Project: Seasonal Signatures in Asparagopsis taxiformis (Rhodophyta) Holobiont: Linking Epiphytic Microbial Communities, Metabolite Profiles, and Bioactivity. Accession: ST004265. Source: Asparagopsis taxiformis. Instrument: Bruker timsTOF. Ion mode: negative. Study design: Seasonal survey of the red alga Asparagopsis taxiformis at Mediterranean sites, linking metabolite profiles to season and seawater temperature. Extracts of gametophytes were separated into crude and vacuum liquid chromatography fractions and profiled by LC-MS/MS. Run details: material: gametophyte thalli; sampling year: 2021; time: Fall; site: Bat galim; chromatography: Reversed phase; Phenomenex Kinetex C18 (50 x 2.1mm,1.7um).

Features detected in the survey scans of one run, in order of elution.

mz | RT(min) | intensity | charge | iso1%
232.8465 | 0.85 | 4.5e3 | - | -
300.7379 | 0.85 | 3.8e3 | - | -
259.4337 | 0.87 | 1.5e3 | 3 | 78
259.7243 | 0.87 | 1.4e3 | - | -
259.8118 | 0.87 | 1.2e3 | - | -
182.8855 | 0.89 | 4.8e3 | - | -
309.8237 | 0.89 | 3.6e3 | - | -
259.0766 | 0.89 | 1.8e3 | - | -
259.3138 | 0.89 | 1.8e3 | - | -
259.2792 | 0.89 | 1.7e3 | - | -
259.1099 | 0.89 | 1.5e3 | - | -
259.4953 | 0.89 | 1.4e3 | - | -
259.6173 | 0.89 | 1.2e3 | - | -
259.7494 | 0.89 | 1.2e3 | - | -
302.8522 | 0.89 | 1.1e3 | - | -
201.0256 | 0.91 | 5.7e3 | - | -
259.2611 | 0.91 | 1.7e3 | - | -
259.2499 | 0.91 | 1.6e3 | - | -
259.3723 | 0.91 | 1.6e3 | 3 | 75
259.0668 | 0.91 | 1.6e3 | - | -
259.0944 | 0.91 | 1.6e3 | - | -
259.4826 | 0.91 | 1.5e3 | - | -
259.3919 | 0.91 | 1.5e3 | - | -
259.3512 | 0.91 | 1.5e3 | - | -
259.4236 | 0.91 | 1.5e3 | - | -
259.4144 | 0.91 | 1.4e3 | - | -
306.8475 | 0.91 | 1.2e3 | - | -
259.2911 | 0.93 | 1.9e3 | - | -
259.0869 | 0.93 | 1.8e3 | - | -
259.3308 | 0.93 | 1.8e3 | - | -
259.0542 | 0.93 | 1.8e3 | - | -
259.3017 | 0.93 | 1.7e3 | 3 | 80
259.1776 | 0.93 | 1.5e3 | - | -
259.3974 | 0.93 | 1.4e3 | - | -
259.5423 | 0.93 | 1.4e3 | - | -
259.6082 | 0.93 | 1.4e3 | - | -
259.4740 | 0.93 | 1.3e3 | - | -
259.2707 | 0.95 | 1.7e3 | - | -
259.1896 | 0.95 | 1.6e3 | - | -
259.2084 | 0.95 | 1.6e3 | - | -
259.1681 | 0.95 | 1.5e3 | - | -
259.5241 | 0.95 | 1.5e3 | - | -
259.0359 | 0.95 | 1.4e3 | - | -
259.5149 | 0.95 | 1.3e3 | - | -
259.7605 | 0.95 | 1.3e3 | - | -
259.0044 | 0.97 | 1.7e3 | - | -
259.1599 | 0.97 | 1.4e3 | - | -
259.6792 | 0.97 | 1.3e3 | - | -
259.5972 | 0.97 | 1.3e3 | - | -
259.4541 | 0.99 | 1.3e3 | - | -
259.2362 | 1.00 | 1.8e3 | - | -
259.1061 | 1.00 | 1.4e3 | - | -
176.9197 | 1.00 | 1.4e3 | - | -
259.2190 | 1.02 | 1.5e3 | - | -
259.1868 | 1.06 | 1.4e3 | - | -
259.3820 | 1.06 | 1.4e3 | - | -
174.9926 | 1.08 | 3.9e3 | - | -
259.4628 | 1.09 | 1.1e3 | - | -
259.1076 | 1.16 | 1.2e3 | - | -
202.9876 | 1.34 | 2.6e3 | - | -
316.8146 | 1.34 | 1.3e3 | - | -
522.5869 | 1.36 | 1.5e3 | - | -
259.1286 | 1.38 | 1.1e3 | - | -
302.7892 | 1.57 | 1.8e3 | - | -
218.0065 | 1.59 | 1.4e3 | - | -
116.9505 | 1.61 | 1.3e3 | - | -
260.8825 | 1.64 | 1.9e3 | - | -
362.8171 | 1.66 | 1.4e3 | - | -
256.8924 | 1.69 | 1.3e3 | - | -
188.9051 | 1.71 | 1.5e3 | - | -
358.8221 | 1.76 | 1.3e3 | - | -
158.9256 | 1.78 | 1.4e3 | - | -
348.7541 | 1.81 | 2.1e3 | - | -
156.9432 | 1.85 | 1.7e3 | - | -
222.9150 | 1.97 | 3.0e3 | - | -
180.8422 | 2.05 | 1.5e3 | - | -
158.9258 | 2.11 | 1.5e3 | - | -
358.8424 | 2.12 | 2.5e3 | - | -
356.8441 | 2.23 | 4.6e3 | - | -
206.9498 | 2.26 | 1.5e3 | - | -
204.9142 | 2.28 | 1.4e3 | - | -
350.7529 | 2.29 | 1.1e3 | - | -
304.8319 | 2.40 | 4.9e3 | - | -
306.8298 | 2.45 | 4.6e3 | - | -
158.9254 | 2.47 | 1.6e3 | - | -
204.9138 | 2.47 | 1.4e3 | - | -
260.8917 | 2.55 | 1.4e3 | - | -
328.8796 | 2.57 | 1.5e3 | - | -
310.8387 | 2.62 | 1.7e3 | - | -
256.9026 | 2.67 | 2.2e3 | - | -
294.9043 | 2.83 | 1.5e3 | - | -
180.8421 | 2.89 | 1.2e3 | - | -
380.7144 | 2.93 | 1.2e3 | - | -
260.8922 | 3.03 | 1.9e3 | - | -
278.8843 | 3.03 | 1.4e3 | - | -
252.7516 | 3.05 | 1.2e3 | - | -
369.8350 | 3.08 | 1.5e3 | - | -
158.9253 | 3.15 | 1.4e3 | - | -
250.7533 | 3.15 | 1.3e3 | - | -
334.8958 | 3.19 | 1.4e3 | - | -
220.9002 | 3.19 | 1.3e3 | - | -
198.9181 | 3.20 | 2.0e3 | - | -
204.9141 | 3.32 | 1.2e3 | - | -
194.9059 | 3.36 | 1.5e3 | - | -
328.8796 | 3.49 | 1.6e3 | - | -
368.7630 | 3.51 | 1.3e3 | - | -
100.9857 | 3.53 | 1.1e3 | - | -
194.8758 | 3.68 | 1.4e3 | - | -
252.7515 | 3.77 | 1.6e3 | - | -
224.9161 | 3.77 | 1.4e3 | - | -
228.8329 | 3.77 | 1.3e3 | - | -
394.8511 | 3.85 | 1.4e3 | - | -
118.9119 | 3.85 | 1.1e3 | - | -
366.7643 | 3.87 | 1.3e3 | - | -
250.7537 | 3.89 | 1.9e3 | - | -
204.9136 | 3.91 | 1.7e3 | - | -
272.8227 | 3.94 | 3.5e3 | - | -
276.8182 | 3.97 | 3.8e3 | - | -
100.9857 | 3.97 | 1.4e3 | - | -
428.7486 | 3.99 | 1.7e3 | - | -
424.7528 | 4.01 | 1.3e3 | - | -
330.8114 | 4.03 | 1.9e3 | - | -
332.8092 | 4.04 | 1.7e3 | - | -
372.8228 | 4.08 | 3.6e3 | - | -
120.9096 | 4.08 | 1.2e3 | - | -
140.9781 | 4.11 | 1.5e3 | - | -
368.7626 | 4.13 | 1.1e3 | - | -
236.8285 | 4.16 | 1.7e3 | - | -
238.8257 | 4.18 | 3.3e3 | - | -
240.8231 | 4.18 | 2.1e3 | - | -
422.6743 | 4.20 | 1.8e3 | - | -
116.8932 | 4.20 | 1.3e3 | - | -
278.8076 | 4.21 | 1.2e3 | - | -
138.0198 | 4.23 | 3.4e3 | - | -
139.1127 | 4.25 | 1.8e3 | - | -
276.8105 | 4.28 | 2.0e3 | - | -
118.9114 | 4.28 | 1.4e3 | - | -
420.1874 | 4.30 | 2.9e3 | - | -
400.8680 | 4.35 | 2.3e3 | - | -
554.6983 | 4.37 | 1.3e3 | - | -
138.0559 | 4.39 | 2.1e3 | - | -
414.6825 | 4.40 | 1.7e3 | - | -
462.6686 | 4.42 | 1.9e3 | - | -
466.6642 | 4.44 | 5.0e3 | - | -
464.6662 | 4.44 | 4.6e3 | - | -
458.6733 | 4.44 | 1.7e3 | - | -
268.8279 | 4.44 | 1.7e3 | - | -
228.8330 | 4.44 | 1.5e3 | - | -
372.8574 | 4.44 | 1.3e3 | - | -
370.8597 | 4.45 | 2.4e3 | - | -
202.9752 | 4.47 | 6.2e3 | - | -
468.6632 | 4.47 | 1.8e3 | - | -
368.8606 | 4.47 | 1.3e3 | - | -
362.8102 | 4.49 | 3.6e3 | - | -
370.8426 | 4.49 | 1.6e3 | - | -
204.9719 | 4.51 | 2.9e3 | - | -
530.6940 | 4.51 | 2.8e3 | - | -
364.8079 | 4.51 | 2.5e3 | - | -
368.8441 | 4.51 | 2.1e3 | - | -
360.8125 | 4.51 | 1.7e3 | - | -
280.7777 | 4.52 | 2.4e3 | - | -
214.8352 | 4.52 | 1.5e3 | - | -
286.7708 | 4.56 | 1.9e3 | - | -
532.6923 | 4.56 | 1.8e3 | - | -
114.8955 | 4.56 | 1.5e3 | - | -
282.7757 | 4.57 | 6.0e3 | - | -
284.7730 | 4.57 | 5.3e3 | - | -
324.7552 | 4.57 | 2.7e3 | - | -
318.7613 | 4.59 | 2.8e3 | - | -
528.6963 | 4.59 | 2.1e3 | - | -
437.7339 | 4.59 | 2.0e3 | - | -
143.0350 | 4.61 | 2.7e3 | - | -
436.7324 | 4.61 | 2.6e3 | - | -
442.7268 | 4.61 | 2.4e3 | - | -
436.7691 | 4.61 | 1.8e3 | - | -
252.7517 | 4.61 | 1.4e3 | - | -
448.7693 | 4.61 | 1.2e3 | - | -
404.7617 | 4.63 | 5.8e3 | - | -
410.7553 | 4.63 | 5.1e3 | - | -
438.7676 | 4.63 | 1.8e3 | - | -
144.0454 | 4.65 | 1.8e3 | - | -
448.7505 | 4.65 | 1.3e3 | - | -
366.7292 | 4.70 | 1.9e3 | - | -
364.7314 | 4.70 | 1.8e3 | - | -
428.7488 | 4.72 | 3.3e3 | - | -
332.9998 | 4.72 | 2.8e3 | - | -
302.8336 | 4.72 | 1.2e3 | - | -
143.1075 | 4.74 | 3.1e3 | - | -
472.6714 | 4.74 | 1.9e3 | - | -
306.8287 | 4.74 | 1.6e3 | - | -
466.7803 | 4.74 | 1.5e3 | - | -
566.6937 | 4.74 | 1.4e3 | - | -
424.7525 | 4.76 | 3.4e3 | - | -
470.6736 | 4.76 | 2.5e3 | - | -
468.6741 | 4.76 | 2.2e3 | - | -
120.0219 | 4.76 | 1.9e3 | - | -
388.7479 | 4.76 | 1.9e3 | - | -
390.7456 | 4.76 | 1.7e3 | - | -
346.8423 | 4.76 | 1.6e3 | - | -
468.7793 | 4.76 | 1.5e3 | - | -
228.9141 | 4.76 | 1.5e3 | - | -
378.7468 | 4.76 | 1.3e3 | - | -
454.7456 | 4.78 | 3.4e3 | - | -
124.9881 | 4.78 | 3.2e3 | - | -
544.6287 | 4.78 | 3.0e3 | - | -
434.7542 | 4.78 | 2.8e3 | - | -
452.7473 | 4.78 | 1.9e3 | - | -
390.7648 | 4.78 | 1.7e3 | - | -
540.6323 | 4.78 | 1.7e3 | - | -
432.7567 | 4.78 | 1.5e3 | - | -
546.6273 | 4.78 | 1.4e3 | - | -
392.7616 | 4.78 | 1.3e3 | - | -
316.8142 | 4.80 | 3.2e3 | - | -
542.6309 | 4.80 | 3.1e3 | - | -
314.8165 | 4.80 | 2.8e3 | - | -
380.7144 | 4.80 | 2.6e3 | - | -
436.7525 | 4.80 | 2.6e3 | - | -
344.8436 | 4.80 | 2.2e3 | - | -
556.6953 | 4.80 | 1.9e3 | - | -
218.9303 | 4.80 | 1.6e3 | - | -
310.8389 | 4.80 | 1.3e3 | - | -
286.7393 | 4.80 | 1.1e3 | - | -
586.6847 | 4.82 | 4.4e3 | - | -
242.1769 | 4.82 | 4.1e3 | - | -
244.8280 | 4.82 | 1.5e3 | - | -
584.6862 | 4.84 | 3.5e3 | - | -
588.6828 | 4.84 | 2.8e3 | - | -
469.6724 | 4.84 | 2.5e3 | - | -
465.6753 | 4.84 | 2.4e3 | - | -
151.0402 | 4.84 | 1.8e3 | - | -
467.6729 | 4.86 | 3.7e3 | - | -
127.0401 | 4.86 | 3.6e3 | - | -
332.7190 | 4.86 | 3.6e3 | - | -
116.8933 | 4.86 | 2.8e3 | - | -
613.5962 | 4.86 | 1.8e3 | - | -
227.1291 | 4.88 | 5.0e3 | - | -
114.8956 | 4.88 | 2.2e3 | - | -
374.7288 | 4.88 | 1.4e3 | - | -
157.1235 | 4.90 | 4.1e3 | - | -
410.8549 | 4.90 | 3.3e3 | - | -
596.5704 | 4.90 | 1.3e3 | - | -
182.9890 | 4.90 | 1.3e3 | - | -
498.6889 | 4.92 | 4.1e3 | - | -
412.8527 | 4.92 | 1.8e3 | - | -
144.9648 | 4.92 | 1.7e3 | - | -
496.6921 | 4.94 | 3.9e3 | - | -
500.6850 | 4.94 | 3.0e3 | - | -
156.0666 | 4.94 | 2.2e3 | - | -
624.5375 | 4.94 | 1.8e3 | - | -
374.7523 | 4.96 | 2.4e3 | - | -
518.7754 | 4.96 | 1.6e3 | - | -
494.6938 | 4.96 | 1.5e3 | - | -
120.9095 | 4.96 | 1.5e3 | - | -
620.5410 | 4.96 | 1.4e3 | - | -
520.7735 | 4.96 | 1.4e3 | - | -
412.6853 | 4.96 | 1.4e3 | - | -
622.5396 | 4.98 | 2.6e3 | - | -
178.0511 | 5.00 | 3.9e3 | - | -
372.7541 | 5.00 | 2.4e3 | - | -
169.1232 | 5.00 | 2.1e3 | - | -
538.6996 | 5.02 | 3.5e3 | - | -
536.7015 | 5.02 | 2.4e3 | - | -
540.6965 | 5.02 | 2.3e3 | - | -
414.8319 | 5.02 | 1.6e3 | - | -
296.7600 | 5.04 | 1.5e3 | - | -
292.8460 | 5.04 | 1.4e3 | - | -
458.6736 | 5.06 | 3.0e3 | - | -
456.6757 | 5.06 | 2.9e3 | - | -
598.6206 | 5.06 | 2.0e3 | - | -
299.0446 | 5.06 | 1.6e3 | - | -
502.6805 | 5.06 | 1.2e3 | - | -
566.6935 | 5.08 | 5.4e3 | - | -
574.6862 | 5.08 | 5.0e3 | - | -
460.6716 | 5.08 | 2.5e3 | - | -
488.7655 | 5.08 | 2.0e3 | - | -
372.8372 | 5.08 | 1.3e3 | - | -
374.8355 | 5.10 | 2.0e3 | - | -
222.0777 | 5.10 | 1.8e3 | - | -
600.6189 | 5.10 | 1.8e3 | - | -
426.8498 | 5.12 | 4.6e3 | - | -
424.8519 | 5.12 | 2.7e3 | - | -
428.8479 | 5.12 | 2.2e3 | - | -
286.7399 | 5.12 | 1.3e3 | - | -
341.2151 | 5.12 | 1.3e3 | - | -
252.8331 | 5.14 | 1.8e3 | - | -
352.8135 | 5.16 | 2.6e3 | - | -
178.8443 | 5.16 | 2.1e3 | - | -
384.8392 | 5.16 | 1.9e3 | - | -
556.6929 | 5.16 | 1.6e3 | - | -
506.6604 | 5.16 | 1.5e3 | - | -
335.0515 | 5.18 | 2.6e3 | - | -
180.8422 | 5.18 | 2.0e3 | - | -
138.9404 | 5.18 | 1.8e3 | - | -
140.9381 | 5.18 | 1.6e3 | - | -
552.6959 | 5.18 | 1.5e3 | - | -
124.9246 | 5.18 | 1.4e3 | - | -
229.1447 | 5.20 | 3.4e3 | - | -
554.6941 | 5.20 | 2.8e3 | - | -
392.8438 | 5.20 | 2.4e3 | - | -
498.7505 | 5.20 | 2.2e3 | - | -
394.8441 | 5.20 | 1.9e3 | - | -
550.7666 | 5.20 | 1.8e3 | - | -
379.0414 | 5.20 | 1.8e3 | - | -
126.9221 | 5.20 | 1.5e3 | - | -
550.5825 | 5.22 | 3.4e3 | - | -
548.5842 | 5.22 | 3.4e3 | - | -
346.7386 | 5.22 | 3.0e3 | - | -
127.0402 | 5.22 | 3.0e3 | - | -
448.7703 | 5.22 | 2.5e3 | - | -
546.5876 | 5.22 | 2.2e3 | - | -
552.5799 | 5.22 | 1.8e3 | - | -
118.9115 | 5.22 | 1.4e3 | - | -
261.0600 | 5.24 | 2.3e3 | - | -
500.7485 | 5.24 | 2.0e3 | - | -
549.7603 | 5.24 | 1.6e3 | - | -
348.7371 | 5.26 | 3.3e3 | - | -
375.6742 | 5.26 | 2.7e3 | - | -
666.5299 | 5.26 | 2.1e3 | - | -
496.6740 | 5.26 | 2.1e3 | - | -
500.6677 | 5.26 | 1.6e3 | - | -
329.2346 | 5.26 | 1.3e3 | - | -
668.5275 | 5.28 | 3.7e3 | - | -
444.7754 | 5.28 | 3.7e3 | - | -
520.6750 | 5.28 | 2.1e3 | - | -
454.7440 | 5.28 | 2.0e3 | - | -
588.7003 | 5.28 | 2.0e3 | - | -
324.7552 | 5.28 | 1.5e3 | - | -
100.9860 | 5.28 | 1.2e3 | - | -
670.5257 | 5.31 | 4.0e3 | - | -
498.6692 | 5.31 | 2.3e3 | - | -
452.7462 | 5.31 | 2.0e3 | - | -
672.5239 | 5.31 | 2.0e3 | - | -
590.6968 | 5.31 | 1.4e3 | - | -
430.7595 | 5.33 | 4.4e3 | - | -
228.8332 | 5.33 | 4.2e3 | - | -
432.7577 | 5.33 | 3.5e3 | - | -
446.7723 | 5.33 | 3.1e3 | - | -
307.1558 | 5.33 | 2.9e3 | - | -
380.8438 | 5.33 | 2.6e3 | - | -
269.2126 | 5.33 | 2.2e3 | - | -
230.8311 | 5.33 | 2.1e3 | - | -
586.7017 | 5.33 | 1.9e3 | - | -
382.8420 | 5.33 | 1.8e3 | - | -
434.7554 | 5.33 | 1.7e3 | - | -
378.8458 | 5.33 | 1.4e3 | - | -
694.6241 | 5.35 | 3.4e3 | - | -
692.6265 | 5.35 | 2.8e3 | - | -
221.0674 | 5.35 | 2.3e3 | - | -
226.8345 | 5.35 | 2.2e3 | - | -
512.6843 | 5.37 | 4.6e3 | - | -
504.6919 | 5.37 | 2.2e3 | - | -
584.7000 | 5.37 | 1.6e3 | - | -
244.8277 | 5.37 | 1.2e3 | - | -
438.7241 | 5.41 | 3.3e3 | - | -
420.7376 | 5.41 | 3.2e3 | - | -
426.7324 | 5.41 | 3.0e3 | - | -
500.1232 | 5.41 | 2.2e3 | - | -
498.1259 | 5.41 | 2.0e3 | - | -
440.1822 | 5.44 | 4.1e3 | - | -
436.7258 | 5.44 | 2.4e3 | - | -
456.6941 | 5.44 | 1.7e3 | - | -
634.6035 | 5.44 | 1.4e3 | - | -
182.9891 | 5.44 | 1.2e3 | - | -
373.1023 | 5.47 | 2.1e3 | - | -
524.6686 | 5.47 | 2.0e3 | - | -
438.6839 | 5.47 | 1.9e3 | - | -
187.0250 | 5.47 | 1.8e3 | - | -
397.0823 | 5.47 | 1.8e3 | - | -
596.7051 | 5.47 | 1.8e3 | - | -
598.7030 | 5.47 | 1.7e3 | - | -
502.6819 | 5.47 | 1.7e3 | - | -
568.5934 | 5.47 | 1.5e3 | - | -
522.6854 | 5.47 | 1.2e3 | - | -
315.1582 | 5.49 | 5.5e3 | - | -
270.8261 | 5.49 | 4.9e3 | - | -
266.8300 | 5.49 | 4.6e3 | - | -
548.6703 | 5.49 | 3.6e3 | - | -
220.1469 | 5.49 | 3.4e3 | - | -
526.6660 | 5.49 | 3.3e3 | - | -
355.1507 | 5.49 | 2.9e3 | - | -
444.7557 | 5.49 | 2.3e3 | - | -
296.7603 | 5.49 | 2.0e3 | - | -
510.6718 | 5.49 | 1.9e3 | - | -
462.6686 | 5.49 | 1.6e3 | - | -
352.8496 | 5.49 | 1.3e3 | - | -
446.7551 | 5.52 | 5.3e3 | - | -
448.7531 | 5.52 | 5.1e3 | - | -
528.6620 | 5.52 | 4.0e3 | - | -
530.6617 | 5.52 | 2.7e3 | - | -
460.6711 | 5.52 | 1.9e3 | - | -
450.7502 | 5.52 | 1.9e3 | - | -
458.6739 | 5.52 | 1.6e3 | - | -
474.7675 | 5.52 | 1.4e3 | - | -
488.5977 | 5.54 | 4.8e3 | - | -
498.5890 | 5.54 | 4.2e3 | - | -
554.6780 | 5.54 | 4.1e3 | - | -
309.1712 | 5.54 | 4.0e3 | - | -
556.6746 | 5.54 | 3.8e3 | - | -
340.8496 | 5.54 | 3.2e3 | - | -
412.6682 | 5.54 | 2.5e3 | - | -
